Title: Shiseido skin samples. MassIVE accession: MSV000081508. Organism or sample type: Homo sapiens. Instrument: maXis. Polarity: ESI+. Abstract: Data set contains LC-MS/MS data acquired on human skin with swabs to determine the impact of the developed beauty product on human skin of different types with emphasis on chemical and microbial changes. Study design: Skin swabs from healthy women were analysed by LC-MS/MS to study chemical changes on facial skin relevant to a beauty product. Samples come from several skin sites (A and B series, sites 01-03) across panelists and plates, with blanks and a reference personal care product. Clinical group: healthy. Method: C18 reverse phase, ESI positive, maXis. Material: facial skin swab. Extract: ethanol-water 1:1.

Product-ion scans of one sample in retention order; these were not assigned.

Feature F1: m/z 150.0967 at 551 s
80.9453,1.000
150.0999,0.878
119.9698,0.671
116.9700,0.159

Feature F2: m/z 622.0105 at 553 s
540.0109,1.000
455.9863,0.917
287.9597,0.601
190.9057,0.506
290.0078,0.494
254.9281,0.482
434.0010,0.482
274.9432,0.476
208.9687,0.470
308.2166,0.464

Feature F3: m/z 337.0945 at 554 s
167.9161,1.000
274.1357,0.679
252.8861,0.650
167.1427,0.641
335.2219,0.631
163.1135,0.621
200.8416,0.524
235.1708,0.485
315.9751,0.417
285.0205,0.252

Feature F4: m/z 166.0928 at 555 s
124.0868,1.000
126.0857,0.215
124.1197,0.213
121.9715,0.203
125.0612,0.035

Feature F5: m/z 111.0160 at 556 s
100.9655,1.000
108.1272,0.441

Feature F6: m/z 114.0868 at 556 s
114.0900,1.000
113.0683,0.224
114.0710,0.190

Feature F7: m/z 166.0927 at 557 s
166.0953,1.000
124.0897,0.443
95.0873,0.205
148.0868,0.155
124.1129,0.041

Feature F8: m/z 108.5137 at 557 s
84.9935,1.000

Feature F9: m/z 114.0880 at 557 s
114.0914,1.000
113.0720,0.342
114.0558,0.206

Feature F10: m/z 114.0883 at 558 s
114.0919,1.000
113.0578,0.160

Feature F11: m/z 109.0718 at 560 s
99.5096,1.000
100.5077,0.654
90.5031,0.516

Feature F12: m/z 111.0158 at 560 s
99.5109,1.000
101.5070,0.525
108.5150,0.498
109.5116,0.434
98.4063,0.082

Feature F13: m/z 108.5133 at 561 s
108.5150,1.000
101.6374,0.556

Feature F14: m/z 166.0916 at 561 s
97.0874,1.000
107.0557,0.991
147.0944,0.879
124.0880,0.826
123.0935,0.774
126.1061,0.583
149.0215,0.566

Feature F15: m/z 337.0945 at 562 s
295.1520,1.000
211.8783,0.976
135.1169,0.892
245.8956,0.795
224.9542,0.735
231.0229,0.530
335.2254,0.458
173.0399,0.205

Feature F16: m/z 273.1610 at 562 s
271.1999,1.000
195.1408,0.683
215.0791,0.669
249.9613,0.629
135.9695,0.588
231.1855,0.514
80.9483,0.507
216.9209,0.473
248.9670,0.352
215.8525,0.257

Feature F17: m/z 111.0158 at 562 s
110.0731,1.000
111.0941,0.555
110.0538,0.358
111.0704,0.287
111.0527,0.239

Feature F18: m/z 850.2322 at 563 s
371.1020,1.000
355.0718,0.566
445.1196,0.452
299.0601,0.363
850.2415,0.304
356.0647,0.237
285.0105,0.218
372.0996,0.211
300.0638,0.201
447.1168,0.176

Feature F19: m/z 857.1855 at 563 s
855.2081,1.000
373.0965,0.350
221.0842,0.171
359.0357,0.098
341.0255,0.093
854.2522,0.090
447.1116,0.086
374.0907,0.079
558.8636,0.071
115.1059,0.069

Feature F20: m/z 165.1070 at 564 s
124.0866,1.000
110.0722,0.807
125.0801,0.552

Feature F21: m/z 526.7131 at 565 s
190.8998,1.000
208.9102,0.657
192.9102,0.645
360.9685,0.307
208.1069,0.289
524.9946,0.246
107.9640,0.231
375.1872,0.228
523.4149,0.216
359.0789,0.210

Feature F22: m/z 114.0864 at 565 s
82.3436,1.000

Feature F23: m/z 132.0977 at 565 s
100.0108,1.000
112.0189,0.952

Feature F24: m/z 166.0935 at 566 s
166.0968,1.000
125.0788,0.341
107.0604,0.227
83.0620,0.200
108.0399,0.183
124.0843,0.178
140.0789,0.143

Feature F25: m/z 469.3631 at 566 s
287.1683,1.000
302.8183,0.579
222.9055,0.494
284.8126,0.488
467.2551,0.439
303.2361,0.421
344.8154,0.384
243.0586,0.366
273.9271,0.360
467.3527,0.268

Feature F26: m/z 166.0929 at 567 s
84.0446,1.000
125.0879,0.811
124.0996,0.638
151.0697,0.638
149.0947,0.535
164.1045,0.433
148.0867,0.378

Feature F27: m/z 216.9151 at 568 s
80.9464,1.000
194.9572,0.798
148.9334,0.697

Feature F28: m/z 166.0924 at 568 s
166.0934,1.000
124.0889,0.384
125.0799,0.332
83.0586,0.225
124.0700,0.074

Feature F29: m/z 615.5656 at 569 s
190.9028,1.000
445.0851,0.798
612.4725,0.750
158.9950,0.721
140.9723,0.693
568.7796,0.682
555.4760,0.673
207.9641,0.634
559.5250,0.577
521.2611,0.568

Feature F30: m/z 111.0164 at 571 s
88.9987,1.000
106.0145,1.000

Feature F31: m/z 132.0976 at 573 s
132.1006,1.000
86.0982,0.349
124.9658,0.245
115.9607,0.233
109.9734,0.181

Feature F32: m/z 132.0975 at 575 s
86.0923,1.000
120.0235,0.712
116.9729,0.583
91.0049,0.288
101.0090,0.159

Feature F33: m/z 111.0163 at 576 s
106.0148,1.000

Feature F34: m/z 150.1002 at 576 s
150.1022,1.000
108.0781,0.209
132.9623,0.203
82.9453,0.103
132.9975,0.098

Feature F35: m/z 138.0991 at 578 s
138.0952,1.000
80.9457,0.218
96.0569,0.165

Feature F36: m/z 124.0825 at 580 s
84.0769,1.000
108.0800,0.697
108.0470,0.607

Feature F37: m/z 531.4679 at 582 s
296.9764,1.000
190.9010,0.913
90.9759,0.865
142.9368,0.865
487.3657,0.788
288.0129,0.779
326.8731,0.712
369.3611,0.654
512.2885,0.625
365.0748,0.567

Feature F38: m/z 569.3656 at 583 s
164.9182,1.000
566.5601,0.885
135.1172,0.691
122.0627,0.676
402.9708,0.676
457.2408,0.619
90.9741,0.590
458.2551,0.533
118.0966,0.525
184.8919,0.504

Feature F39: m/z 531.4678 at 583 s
142.9329,1.000
227.1633,0.871
228.1523,0.847
295.0762,0.800
197.0807,0.647
276.8820,0.624
226.9516,0.600
487.3698,0.553
529.3328,0.447
511.2943,0.400

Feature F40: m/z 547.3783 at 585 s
305.1364,1.000
323.1557,0.385
190.9034,0.280
306.1384,0.225
193.0157,0.221
537.4943,0.217
308.9525,0.204
411.0846,0.200
113.1311,0.179
107.9649,0.162

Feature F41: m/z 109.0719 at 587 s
109.0747,1.000
108.1063,0.218
108.0554,0.135

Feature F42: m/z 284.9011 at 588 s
215.1123,1.000
267.1238,1.000
233.8966,0.940
80.9399,0.900
232.8623,0.820
240.9163,0.770
243.0575,0.720
279.8872,0.700
80.9640,0.670
158.9692,0.440

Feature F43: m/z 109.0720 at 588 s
109.0752,1.000
109.0995,0.165

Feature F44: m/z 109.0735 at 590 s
109.0745,1.000
108.0817,0.166
109.2666,0.084

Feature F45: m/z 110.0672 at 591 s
109.0740,1.000
110.0701,0.771

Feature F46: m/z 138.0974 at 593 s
96.0804,1.000
95.0596,0.914
119.0578,0.846

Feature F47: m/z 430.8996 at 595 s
226.9514,1.000
182.8909,0.175
206.9034,0.142
251.1089,0.141
429.2871,0.124
158.9621,0.108
429.3637,0.073
269.9915,0.072
294.9286,0.030
97.0454,0.026

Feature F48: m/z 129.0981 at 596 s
129.1026,1.000
128.1172,0.287
128.1420,0.199

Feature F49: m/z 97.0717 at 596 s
97.0750,1.000
97.1317,0.114
97.0397,0.077

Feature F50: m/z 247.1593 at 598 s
124.0857,1.000
247.1622,0.631
212.9446,0.177
241.8501,0.157
205.0172,0.148
189.1094,0.145
130.1381,0.135
149.0885,0.123
221.1091,0.123
165.1107,0.120

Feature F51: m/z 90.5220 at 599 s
88.0222,1.000
79.0160,0.326
87.0038,0.133
87.8804,0.072
88.0929,0.032
79.0959,0.025

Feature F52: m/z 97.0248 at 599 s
88.0239,1.000
90.9448,0.589

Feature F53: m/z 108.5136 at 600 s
87.0031,1.000
90.9470,0.291
96.0066,0.157
89.9606,0.130
100.9493,0.086
100.0097,0.086
105.0148,0.085
89.0052,0.083
97.0266,0.076
77.9978,0.071
